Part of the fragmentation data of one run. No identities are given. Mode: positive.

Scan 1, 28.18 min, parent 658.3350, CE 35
215.203, 48 | 242.954, 73 | 313.313, 77 | 314.208, 140 | 328.960, 48 | 331.220, 132 | 399.304, 60 | 414.285, 48 | 416.371, 37 | 422.273, 43 | 424.296, 53 | 442.225, 999 | 478.190, 38 | 514.424, 51 | 534.957, 104 | 550.404, 36 | 616.554, 44 | 628.642, 35 | 640.054, 246 | 640.954, 37 | 644.906, 80 | 647.364, 37

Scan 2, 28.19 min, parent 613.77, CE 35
271.981, 161 | 434.180, 131 | 479.940, 193 | 505.793, 872 | 515.414, 527 | 523.007, 618 | 524.256, 275 | 540.333, 311 | 543.664, 403 | 548.079, 426 | 551.280, 382 | 553.827, 803 | 558.819, 282 | 566.107, 473 | 574.849, 819 | 577.411, 219 | 579.264, 999 | 581.260, 570 | 595.466, 728 | 596.495, 174 | 601.594, 714 | 604.389, 686

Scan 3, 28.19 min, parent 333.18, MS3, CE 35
129.005, 136 | 141.008, 68 | 169.012, 48 | 186.088, 999 | 297.083, 43 | 298.241, 435 | 315.329, 204 | 316.293, 28

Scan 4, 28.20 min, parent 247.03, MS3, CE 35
219.149, 999

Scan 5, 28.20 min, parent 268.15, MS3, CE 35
212.081, 999 | 252.180, 59

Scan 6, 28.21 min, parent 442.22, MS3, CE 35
180.128, 72 | 197.103, 101 | 200.181, 108 | 204.532, 95 | 215.040, 519 | 242.979, 999 | 260.174, 144 | 311.323, 64 | 313.186, 158 | 314.227, 519 | 329.047, 67 | 354.303, 113 | 379.201, 64 | 414.397, 157 | 424.587, 583 | 425.220, 68

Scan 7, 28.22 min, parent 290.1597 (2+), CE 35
186.106, 21 | 200.083, 135 | 219.130, 212 | 240.747, 30 | 247.011, 585 | 247.960, 38 | 280.958, 48 | 333.277, 999 | 334.221, 88 | 480.334, 490 | 481.307, 79

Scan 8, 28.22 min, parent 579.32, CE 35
186.012, 513 | 247.069, 148 | 276.257, 286 | 298.205, 74 | 304.165, 116 | 333.168, 999 | 343.251, 119 | 414.459, 278 | 432.359, 624 | 450.396, 72 | 478.474, 116 | 479.575, 76 | 480.462, 239 | 513.750, 78 | 539.390, 66 | 543.242, 354 | 544.466, 358 | 547.211, 209 | 560.263, 97 | 561.492, 602 | 566.227, 87 | 567.902, 67

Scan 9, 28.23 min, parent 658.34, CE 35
242.974, 260 | 311.365, 26 | 314.034, 57 | 327.305, 35 | 328.105, 54 | 329.104, 48 | 397.142, 35 | 414.003, 102 | 416.221, 49 | 442.254, 999 | 534.837, 40 | 539.362, 63 | 550.591, 62 | 558.940, 23 | 565.579, 32 | 567.920, 70 | 590.597, 26 | 612.685, 29 | 640.269, 92 | 641.241, 142 | 645.982, 57 | 646.621, 58

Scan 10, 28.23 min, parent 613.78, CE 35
300.283, 184 | 452.308, 202 | 462.981, 276 | 490.933, 281 | 499.709, 161 | 512.391, 289 | 522.963, 330 | 530.670, 227 | 547.616, 468 | 564.728, 623 | 565.491, 230 | 567.877, 184 | 571.254, 132 | 582.046, 999 | 585.300, 189 | 586.213, 630 | 591.243, 419 | 596.278, 801 | 599.158, 235 | 600.351, 319 | 602.520, 228 | 604.058, 354

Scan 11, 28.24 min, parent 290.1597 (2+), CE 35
186.129, 25 | 200.084, 117 | 219.100, 208 | 220.028, 36 | 247.022, 475 | 248.113, 103 | 333.242, 999 | 334.300, 140 | 480.313, 427 | 481.290, 170

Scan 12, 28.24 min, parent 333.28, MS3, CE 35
129.006, 189 | 141.036, 55 | 169.141, 71 | 186.042, 999 | 297.218, 51 | 298.220, 558 | 315.260, 261 | 316.455, 39

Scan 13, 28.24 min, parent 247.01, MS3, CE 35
219.128, 999

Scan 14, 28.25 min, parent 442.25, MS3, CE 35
152.127, 81 | 183.092, 35 | 196.383, 58 | 200.085, 126 | 201.042, 23 | 215.318, 158 | 243.059, 999 | 284.045, 85 | 310.808, 45 | 313.304, 67 | 314.126, 251 | 329.114, 106 | 331.251, 139 | 339.355, 70 | 379.011, 63 | 407.165, 74 | 414.190, 138 | 423.764, 127 | 424.390, 202 | 425.520, 35

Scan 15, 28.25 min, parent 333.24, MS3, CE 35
129.051, 158 | 169.218, 48 | 186.120, 999 | 204.319, 38 | 270.241, 42 | 297.579, 51 | 298.316, 265 | 315.229, 184 | 316.125, 23

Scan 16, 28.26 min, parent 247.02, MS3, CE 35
219.144, 999

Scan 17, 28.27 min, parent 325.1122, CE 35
211.023, 28 | 212.059, 43 | 223.181, 21 | 228.957, 22 | 251.182, 32 | 259.064, 170 | 265.010, 40 | 268.147, 675 | 269.246, 999 | 270.947, 185 | 288.240, 69 | 289.005, 664 | 297.128, 32 | 302.190, 20 | 306.885, 118

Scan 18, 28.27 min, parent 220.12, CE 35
115.868, 36 | 174.085, 46 | 184.058, 282 | 202.008, 999

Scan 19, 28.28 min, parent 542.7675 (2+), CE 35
415.764, 116 | 419.754, 147 | 434.855, 277 | 443.765, 316 | 444.454, 99 | 452.823, 999 | 461.812, 891 | 496.784, 122 | 501.357, 77 | 505.980, 124 | 515.779, 105 | 524.856, 591 | 529.108, 163 | 529.992, 130 | 533.222, 174 | 533.896, 511 | 661.659, 144 | 662.538, 130 | 668.747, 83 | 812.343, 105 | 830.632, 190 | 992.468, 85

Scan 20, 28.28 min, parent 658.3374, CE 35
215.215, 46 | 243.179, 159 | 314.079, 46 | 329.141, 35 | 331.161, 33 | 416.169, 35 | 424.195, 91 | 442.147, 999 | 442.782, 24 | 539.442, 79 | 550.136, 67 | 590.513, 32 | 612.131, 103 | 614.202, 80 | 617.614, 26 | 626.225, 67 | 640.209, 110 | 641.491, 92 | 642.857, 56 | 645.808, 54 | 646.783, 105 | 648.732, 70

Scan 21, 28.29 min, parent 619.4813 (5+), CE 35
576.818, 92 | 609.101, 57 | 1887.652, 81 | 1911.540, 108 | 1915.538, 87 | 1921.549, 190 | 1925.310, 167 | 1944.999, 98 | 1957.348, 97 | 1959.987, 107 | 1964.039, 66 | 1968.152, 107 | 1969.272, 246 | 1970.274, 999 | 1978.510, 68 | 1982.838, 751 | 1985.305, 203 | 1987.322, 208 | 1988.430, 53 | 1989.197, 101 | 1998.245, 75 | 1999.097, 116

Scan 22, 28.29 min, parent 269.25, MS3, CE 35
212.140, 500 | 213.066, 999

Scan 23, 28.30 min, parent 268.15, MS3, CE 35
155.178, 25 | 182.857, 32 | 184.153, 26 | 212.144, 999 | 213.124, 30 | 252.235, 119

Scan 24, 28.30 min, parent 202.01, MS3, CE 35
115.868, 128 | 141.993, 115 | 156.097, 46 | 166.074, 47 | 174.159, 204 | 184.086, 999

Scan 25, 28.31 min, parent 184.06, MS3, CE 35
53.752, 23 | 85.968, 35 | 112.227, 97 | 124.107, 238 | 141.911, 999 | 156.283, 73 | 166.095, 157

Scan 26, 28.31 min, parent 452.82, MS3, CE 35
225.160, 51 | 367.660, 24 | 382.736, 55 | 388.890, 362 | 393.082, 140 | 406.736, 170 | 415.916, 147 | 419.696, 32 | 420.375, 53 | 430.401, 39 | 435.196, 999 | 439.379, 38 | 443.738, 396

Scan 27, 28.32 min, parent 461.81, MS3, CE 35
141.152, 45 | 336.335, 24 | 402.092, 231 | 406.548, 36 | 416.137, 77 | 417.010, 38 | 444.100, 999 | 452.842, 112

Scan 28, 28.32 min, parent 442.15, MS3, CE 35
140.511, 537 | 179.946, 441 | 201.150, 117 | 225.111, 315 | 226.138, 428 | 243.115, 305 | 255.723, 106 | 314.281, 329 | 329.238, 96 | 331.198, 344 | 354.261, 737 | 379.547, 76 | 413.994, 298 | 424.211, 999 | 425.000, 146

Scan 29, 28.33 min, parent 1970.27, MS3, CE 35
1829.523, 375 | 1846.653, 121 | 1851.085, 168 | 1878.699, 360 | 1909.737, 132 | 1911.638, 139 | 1914.320, 216 | 1924.792, 114 | 1928.021, 253 | 1930.064, 116 | 1931.015, 999 | 1934.229, 222 | 1934.909, 140 | 1937.971, 296 | 1942.188, 556 | 1950.654, 283 | 1955.113, 129 | 1955.983, 771 | 1958.305, 374 | 1961.751, 778 | 1962.448, 121 | 1967.727, 208

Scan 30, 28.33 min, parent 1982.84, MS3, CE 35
1856.493, 155 | 1869.437, 77 | 1871.439, 47 | 1889.030, 148 | 1896.360, 62 | 1912.266, 77 | 1914.888, 51 | 1932.594, 54 | 1934.787, 99 | 1939.944, 159 | 1942.191, 80 | 1946.068, 54 | 1949.271, 60 | 1950.314, 57 | 1952.087, 60 | 1955.764, 999 | 1963.577, 388 | 1967.151, 353 | 1967.842, 66 | 1972.876, 46 | 1976.261, 59 | 1980.915, 67

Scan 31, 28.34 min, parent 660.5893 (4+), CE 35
647.340, 265 | 792.715, 232 | 793.510, 379 | 799.116, 245 | 824.862, 367 | 831.074, 347 | 836.675, 384 | 1843.432, 161 | 1878.533, 184 | 1906.428, 216 | 1924.866, 166 | 1927.385, 434 | 1944.743, 521 | 1945.922, 163 | 1975.171, 274 | 1978.026, 168 | 1979.878, 999 | 1982.830, 350 | 1986.173, 687 | 1993.341, 467 | 1997.208, 665 | 1998.437, 215

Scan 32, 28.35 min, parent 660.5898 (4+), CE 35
602.526, 144 | 616.015, 173 | 647.476, 736 | 727.050, 149 | 787.107, 183 | 793.166, 510 | 799.183, 498 | 819.063, 200 | 821.073, 274 | 824.767, 645 | 826.990, 343 | 830.872, 788 | 836.731, 451 | 837.385, 331 | 1906.851, 207 | 1916.478, 474 | 1935.811, 393 | 1943.432, 151 | 1958.377, 465 | 1960.672, 679 | 1963.873, 999 | 1988.018, 474

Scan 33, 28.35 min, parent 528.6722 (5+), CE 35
595.024, 534 | 599.604, 574 | 611.376, 161 | 615.967, 332 | 618.725, 165 | 619.805, 343 | 620.604, 582 | 623.417, 655 | 627.856, 999 | 766.101, 362 | 793.201, 247 | 798.897, 470 | 1905.835, 272 | 1923.839, 206 | 1932.740, 170 | 1958.311, 731 | 1965.351, 507 | 1967.376, 223 | 1970.044, 695 | 1977.142, 162 | 1983.292, 177 | 1999.593, 496

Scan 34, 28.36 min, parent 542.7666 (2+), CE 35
401.643, 143 | 424.572, 82 | 434.977, 527 | 444.027, 648 | 452.836, 704 | 461.946, 999 | 487.638, 210 | 492.248, 99 | 502.020, 99 | 516.404, 187 | 522.344, 130 | 525.053, 549 | 529.013, 260 | 530.825, 142 | 533.732, 519 | 622.786, 117 | 656.618, 140 | 663.212, 98 | 669.412, 250 | 812.388, 95 | 830.524, 105 | 879.379, 73

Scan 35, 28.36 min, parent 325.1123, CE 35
212.127, 21 | 268.152, 999 | 269.152, 213 | 288.888, 75 | 307.065, 43

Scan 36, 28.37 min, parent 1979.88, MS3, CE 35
1841.571, 181 | 1883.807, 104 | 1898.249, 185 | 1912.793, 132 | 1913.819, 258 | 1926.185, 96 | 1934.144, 136 | 1941.312, 119 | 1944.589, 598 | 1946.941, 99 | 1947.699, 282 | 1949.927, 394 | 1952.258, 999 | 1960.568, 179 | 1962.582, 99 | 1964.264, 120 | 1965.131, 179 | 1968.842, 505 | 1969.612, 380 | 1970.956, 346 | 1971.617, 91 | 1977.492, 831

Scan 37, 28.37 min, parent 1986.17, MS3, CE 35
1788.243, 88 | 1875.443, 86 | 1885.173, 161 | 1889.954, 88 | 1895.638, 111 | 1911.817, 144 | 1919.083, 180 | 1923.280, 161 | 1928.026, 90 | 1947.050, 313 | 1948.788, 379 | 1950.385, 358 | 1952.668, 112 | 1962.137, 99 | 1965.392, 72 | 1968.778, 999 | 1971.535, 230 | 1974.683, 446 | 1975.832, 94 | 1979.339, 955 | 1981.031, 462 | 1983.057, 144

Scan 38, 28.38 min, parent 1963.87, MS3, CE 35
1804.486, 47 | 1824.779, 203 | 1851.612, 34 | 1865.559, 90 | 1876.366, 102 | 1892.473, 127 | 1898.165, 57 | 1918.833, 47 | 1919.660, 79 | 1927.504, 118 | 1928.844, 43 | 1932.565, 794 | 1938.132, 45 | 1946.053, 319 | 1947.336, 314 | 1950.204, 944 | 1953.982, 185 | 1956.323, 49 | 1957.701, 287 | 1958.925, 76 | 1960.619, 217 | 1961.976, 999

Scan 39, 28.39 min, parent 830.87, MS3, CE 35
682.473, 143 | 693.056, 70 | 694.632, 55 | 710.698, 267 | 714.606, 115 | 721.061, 235 | 727.178, 58 | 742.998, 73 | 746.741, 76 | 748.850, 228 | 752.511, 139 | 754.834, 96 | 758.641, 647 | 759.298, 55 | 764.704, 219 | 765.483, 57 | 770.994, 164 | 777.048, 54 | 813.025, 455 | 818.771, 999

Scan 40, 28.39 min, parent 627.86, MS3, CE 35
525.896, 30 | 566.866, 30 | 569.470, 498 | 570.444, 316 | 573.840, 196 | 575.787, 130 | 578.990, 59 | 581.952, 344 | 582.841, 444 | 592.482, 70 | 595.063, 628 | 599.545, 999 | 605.372, 163 | 610.156, 277 | 614.456, 968 | 618.683, 198 | 621.790, 194

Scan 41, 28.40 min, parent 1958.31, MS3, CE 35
1802.530, 224 | 1850.497, 366 | 1856.667, 136 | 1859.159, 72 | 1871.108, 229 | 1872.309, 148 | 1879.441, 136 | 1900.873, 124 | 1911.463, 702 | 1912.706, 69 | 1920.438, 72 | 1924.039, 96 | 1927.401, 135 | 1934.649, 123 | 1935.311, 456 | 1940.306, 944 | 1945.178, 114 | 1947.397, 318 | 1950.065, 220 | 1951.934, 167 | 1954.245, 999 | 1956.763, 170

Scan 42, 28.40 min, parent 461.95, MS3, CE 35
135.165, 89 | 197.182, 23 | 303.281, 31 | 402.177, 79 | 406.803, 283 | 407.818, 29 | 415.727, 175 | 419.563, 114 | 424.685, 22 | 435.365, 27 | 444.227, 787 | 444.875, 147 | 452.840, 999

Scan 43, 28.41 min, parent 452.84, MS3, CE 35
184.279, 31 | 225.202, 22 | 362.635, 36 | 392.771, 100 | 397.650, 203 | 402.261, 181 | 406.761, 200 | 415.827, 55 | 417.606, 57 | 421.397, 115 | 426.382, 24 | 435.214, 999 | 435.926, 97 | 443.804, 370 | 444.477, 24 | 445.137, 22 | 447.788, 38

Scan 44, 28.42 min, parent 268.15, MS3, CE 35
212.054, 999 | 252.384, 102 | 259.038, 28

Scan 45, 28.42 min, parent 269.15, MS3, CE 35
183.202, 21 | 185.031, 22 | 212.091, 382 | 213.152, 999 | 253.268, 34

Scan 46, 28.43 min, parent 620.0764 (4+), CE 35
566.393, 210 | 583.057, 248 | 606.794, 547 | 733.133, 225 | 739.078, 575 | 745.112, 741 | 764.751, 295 | 770.809, 433 | 772.708, 246 | 776.841, 999 | 782.654, 732 | 1915.823, 297 | 1938.641, 237 | 1952.922, 211 | 1954.120, 452 | 1956.989, 204 | 1963.455, 423 | 1965.502, 471 | 1976.186, 230 | 1983.226, 314 | 1991.936, 288 | 1992.967, 449

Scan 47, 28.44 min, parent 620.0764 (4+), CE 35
582.771, 170 | 587.346, 165 | 602.176, 132 | 606.835, 363 | 710.661, 180 | 726.943, 153 | 732.864, 260 | 739.012, 407 | 745.010, 633 | 764.721, 187 | 766.437, 123 | 770.771, 398 | 776.806, 999 | 782.677, 580 | 1960.453, 132 | 1967.120, 527 | 1974.736, 396 | 1980.636, 212 | 1982.605, 515 | 1988.751, 176 | 1993.312, 231 | 1996.215, 130

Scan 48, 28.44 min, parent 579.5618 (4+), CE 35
514.126, 82 | 518.521, 154 | 525.728, 86 | 542.330, 153 | 546.786, 119 | 651.769, 68 | 656.880, 198 | 657.972, 83 | 679.176, 83 | 685.052, 404 | 691.037, 505 | 716.611, 206 | 718.642, 149 | 722.858, 999 | 728.778, 862 | 1928.343, 139 | 1938.473, 622 | 1950.572, 399 | 1958.230, 87 | 1978.730, 68 | 1997.241, 821 | 1998.776, 249

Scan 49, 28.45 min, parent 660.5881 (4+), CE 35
595.089, 229 | 599.538, 265 | 606.828, 395 | 619.163, 269 | 623.429, 385 | 647.392, 348 | 754.611, 211 | 764.817, 424 | 786.909, 422 | 793.190, 867 | 799.141, 444 | 820.787, 242 | 824.680, 428 | 825.471, 360 | 826.850, 369 | 830.925, 999 | 837.065, 619 | 1951.212, 351 | 1955.105, 298 | 1958.769, 555 | 1969.266, 330 | 1998.659, 757

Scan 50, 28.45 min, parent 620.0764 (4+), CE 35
559.077, 131 | 582.934, 222 | 587.318, 166 | 607.017, 307 | 710.855, 169 | 732.960, 169 | 738.881, 340 | 739.611, 118 | 745.004, 464 | 745.716, 140 | 764.805, 168 | 766.699, 129 | 770.923, 380 | 773.284, 106 | 776.864, 999 | 782.786, 736 | 1946.827, 115 | 1950.439, 149 | 1952.700, 356 | 1964.043, 115 | 1969.445, 137 | 1987.109, 110

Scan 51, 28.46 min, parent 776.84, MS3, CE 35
657.225, 105 | 668.569, 135 | 673.123, 63 | 682.747, 55 | 695.238, 112 | 700.927, 158 | 704.763, 228 | 707.073, 128 | 710.985, 728 | 728.428, 65 | 730.629, 151 | 736.774, 379 | 737.419, 128 | 748.862, 369 | 750.426, 54 | 752.906, 128 | 755.583, 174 | 758.661, 604 | 759.469, 106 | 764.869, 999

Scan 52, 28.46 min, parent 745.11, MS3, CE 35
441.438, 20 | 525.471, 23 | 553.352, 38 | 631.266, 53 | 632.956, 286 | 636.726, 57 | 655.113, 247 | 663.104, 77 | 667.582, 25 | 673.328, 549 | 678.895, 195 | 684.762, 54 | 709.646, 57 | 716.852, 60 | 721.168, 447 | 727.170, 999 | 733.156, 954 | 737.073, 33

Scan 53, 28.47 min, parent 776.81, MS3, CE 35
350.946, 59 | 680.480, 64 | 687.048, 117 | 692.712, 239 | 698.718, 352 | 700.706, 55 | 704.633, 220 | 708.509, 119 | 710.471, 161 | 711.261, 166 | 716.668, 50 | 725.820, 104 | 726.888, 96 | 728.587, 82 | 736.735, 71 | 742.571, 106 | 748.746, 253 | 752.581, 99 | 754.583, 97 | 755.643, 118 | 758.528, 285 | 764.726, 999

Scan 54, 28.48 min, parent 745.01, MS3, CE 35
635.400, 85 | 636.889, 385 | 654.893, 669 | 672.976, 391 | 688.130, 299 | 691.134, 219 | 691.764, 157 | 703.143, 187 | 709.050, 323 | 719.294, 224 | 726.659, 627 | 732.846, 999

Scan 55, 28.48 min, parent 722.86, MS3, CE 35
373.184, 34 | 582.848, 32 | 608.758, 50 | 614.974, 46 | 620.932, 247 | 637.624, 28 | 646.770, 234 | 650.661, 59 | 651.302, 41 | 656.747, 999 | 657.372, 34 | 662.751, 46 | 669.108, 157 | 670.746, 27 | 671.579, 44 | 680.579, 20 | 684.904, 51 | 704.596, 143 | 705.406, 57 | 707.959, 22 | 710.789, 183 | 713.394, 33

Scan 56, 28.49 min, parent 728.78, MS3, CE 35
619.210, 69 | 620.915, 267 | 646.634, 380 | 647.459, 53 | 652.034, 65 | 656.683, 999 | 657.361, 55 | 661.591, 46 | 663.014, 49 | 669.071, 87 | 671.067, 50 | 674.751, 60 | 678.905, 63 | 682.714, 88 | 685.229, 49 | 694.533, 60 | 700.811, 103 | 702.279, 35 | 704.727, 141 | 710.964, 195 | 716.301, 35 | 716.911, 914

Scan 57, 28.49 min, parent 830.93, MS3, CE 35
610.299, 65 | 654.887, 138 | 670.969, 124 | 678.853, 175 | 682.523, 270 | 716.657, 346 | 721.236, 109 | 722.776, 485 | 727.065, 219 | 728.988, 108 | 739.735, 108 | 748.599, 343 | 752.977, 621 | 754.622, 89 | 758.601, 999 | 764.964, 244 | 770.590, 99 | 776.961, 247 | 777.881, 238 | 784.826, 264 | 812.873, 984 | 819.049, 72

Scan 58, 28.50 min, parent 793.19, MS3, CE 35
433.221, 63 | 472.395, 76 | 592.533, 197 | 684.922, 289 | 691.134, 361 | 705.552, 396 | 711.537, 58 | 716.378, 124 | 720.743, 858 | 727.190, 396 | 755.506, 327 | 775.571, 782 | 780.985, 999 | 781.807, 495

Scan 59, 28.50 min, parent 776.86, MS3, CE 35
656.756, 310 | 668.796, 91 | 682.379, 101 | 692.846, 329 | 694.848, 142 | 698.807, 339 | 700.820, 167 | 704.951, 723 | 710.885, 289 | 716.680, 79 | 723.143, 164 | 728.795, 116 | 739.069, 112 | 743.904, 112 | 748.814, 277 | 752.392, 297 | 753.102, 589 | 754.974, 107 | 758.721, 999 | 759.459, 94 | 764.577, 654 | 765.357, 349

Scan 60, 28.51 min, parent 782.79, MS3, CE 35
650.568, 213 | 662.417, 59 | 671.142, 56 | 675.004, 227 | 692.749, 195 | 695.142, 158 | 701.169, 146 | 704.605, 169 | 710.720, 262 | 716.818, 79 | 722.770, 126 | 729.077, 58 | 736.586, 29 | 740.549, 80 | 746.610, 40 | 748.701, 128 | 753.038, 60 | 754.922, 143 | 758.859, 317 | 764.679, 999 | 770.781, 513 | 771.513, 62

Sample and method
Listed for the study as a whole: food metagenome, blank sample
MS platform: LTQ-FT (Thermo Fisher Scientific)
Sample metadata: food: Lactic acid bacteria beverages; organism: food metagenome
Study: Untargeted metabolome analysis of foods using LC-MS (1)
